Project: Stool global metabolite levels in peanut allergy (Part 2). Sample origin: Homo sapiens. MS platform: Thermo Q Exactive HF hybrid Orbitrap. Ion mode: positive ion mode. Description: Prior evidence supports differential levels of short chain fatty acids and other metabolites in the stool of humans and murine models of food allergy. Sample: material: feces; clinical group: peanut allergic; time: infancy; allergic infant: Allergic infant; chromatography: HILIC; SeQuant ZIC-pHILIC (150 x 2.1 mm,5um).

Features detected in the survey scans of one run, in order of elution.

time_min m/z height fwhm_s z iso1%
8.50 157.0811 3.0e5 12 - -
8.50 178.0714 2.9e5 21 - -
8.50 245.0815 2.8e5 20 - -
8.50 326.1250 2.5e5 15 - -
8.50 415.1942 2.3e5 19 - -
8.50 171.1496 2.2e5 44 - -
8.50 219.0426 2.1e5 6 - -
8.50 178.0866 2.0e5 12 - -
8.50 219.1067 1.8e5 14 - -
8.50 258.0961 1.3e5 34 - -
8.50 226.1278 1.3e5 15 - -
8.52 465.1717 7.8e5 16 1 15
8.52 161.0813 5.5e5 12 - -
8.52 198.0224 4.8e5 14 - -
8.52 236.1141 3.5e5 20 - -
8.52 163.1334 3.0e5 24 - -
8.52 139.0184 2.7e5 38 - -
8.52 188.1283 2.4e5 9 - -
8.52 154.0157 2.4e5 8 - -
8.52 187.0798 2.1e5 9 - -
8.52 204.0338 2.1e5 11 - -
8.52 219.1050 1.7e5 29 - -
8.52 139.0586 1.6e5 12 - -
8.52 254.1127 1.3e5 15 - -
8.52 131.0344 1.3e5 8 - -
8.52 85.0290 1.3e5 17 - -
8.52 119.0164 1.3e5 11 - -
8.55 247.0936 6.7e5 16 1 14
8.55 170.0428 5.8e5 17 - -
8.55 191.1029 4.5e5 20 - -
8.55 247.1107 3.7e5 18 - -
8.55 260.1618 3.2e5 15 - -
8.55 96.0450 3.0e5 11 - -
8.55 286.1412 2.7e5 17 - -
8.55 143.0707 2.5e5 11 - -
8.55 152.1287 2.5e5 20 - -
8.55 200.1033 2.4e5 18 - -
8.55 200.1760 1.3e5 6 - -
8.55 157.0402 1.3e5 9 - -
8.55 176.1285 1.3e5 14 - -
8.58 144.0659 9.1e5 16 - -
8.58 194.1027 8.2e5 25 - -
8.58 157.0265 7.0e5 11 2 28
8.58 135.1020 6.4e5 23 - -
8.58 247.0916 5.9e5 16 1 16
8.58 169.0977 5.1e5 41 - -
8.58 126.0555 3.9e5 18 - -
8.58 415.1902 3.0e5 19 - -
8.58 219.0446 2.3e5 13 - -
8.58 196.0611 2.2e5 15 - -
8.58 214.0910 2.0e5 21 - -
8.58 132.1300 2.0e5 17 - -
8.58 120.0813 1.7e5 8 - -
8.58 169.0590 1.7e5 8 - -
8.58 140.0711 1.6e5 11 - -
8.58 289.0901 1.6e5 20 - -
8.58 321.1790 1.5e5 10 - -
8.58 158.0452 1.2e5 24 - -
8.58 331.2327 1.2e5 19 - -
8.60 302.1361 6.1e5 24 - -
8.60 145.0612 5.6e5 13 - -
8.60 260.1595 4.1e5 14 - -
8.60 290.1220 3.5e5 19 1 23
8.60 379.1917 3.4e5 15 1 21
8.60 286.1383 2.7e5 18 - -
8.60 153.0412 2.7e5 16 - -
8.60 213.0977 2.5e5 28 - -
8.60 188.0921 2.3e5 18 - -
8.60 228.0856 1.7e5 17 - -
8.60 245.1621 1.6e5 13 - -
8.60 197.0919 1.6e5 16 - -
8.60 98.0608 1.6e5 18 - -
8.60 148.0805 1.5e5 12 - -
8.60 308.1322 1.3e5 36 - -
8.60 256.1188 1.2e5 14 - -
8.63 156.0775 6.6e5 13 - -
8.63 231.1715 4.4e5 16 - -
8.63 379.1880 3.3e5 17 1 22
8.63 96.0452 3.0e5 8 - -
8.63 217.1193 2.6e5 26 - -
8.63 190.1284 2.4e5 22 - -
8.63 222.1569 2.2e5 21 - -
8.63 245.1601 2.1e5 24 - -
8.63 335.1086 2.1e5 15 - -
8.63 433.1565 1.7e5 13 - -
8.63 198.0879 1.7e5 12 - -
8.63 313.1411 1.4e5 14 - -
8.63 325.1390 1.3e5 8 - -
8.63 206.1390 1.3e5 14 - -
8.65 187.1083 9.2e5 16 1 7
8.65 261.1457 8.0e5 33 1 13
8.65 162.1130 7.5e5 17 - -
8.65 302.1334 6.0e5 25 - -
8.65 310.1513 3.7e5 25 1 20
8.65 290.1251 3.7e5 19 1 22
8.65 129.0665 3.5e5 9 - -
8.65 172.0723 3.5e5 9 - -
8.65 210.0770 2.5e5 14 - -
8.65 198.0766 2.5e5 11 - -
8.65 191.0800 2.4e5 12 - -
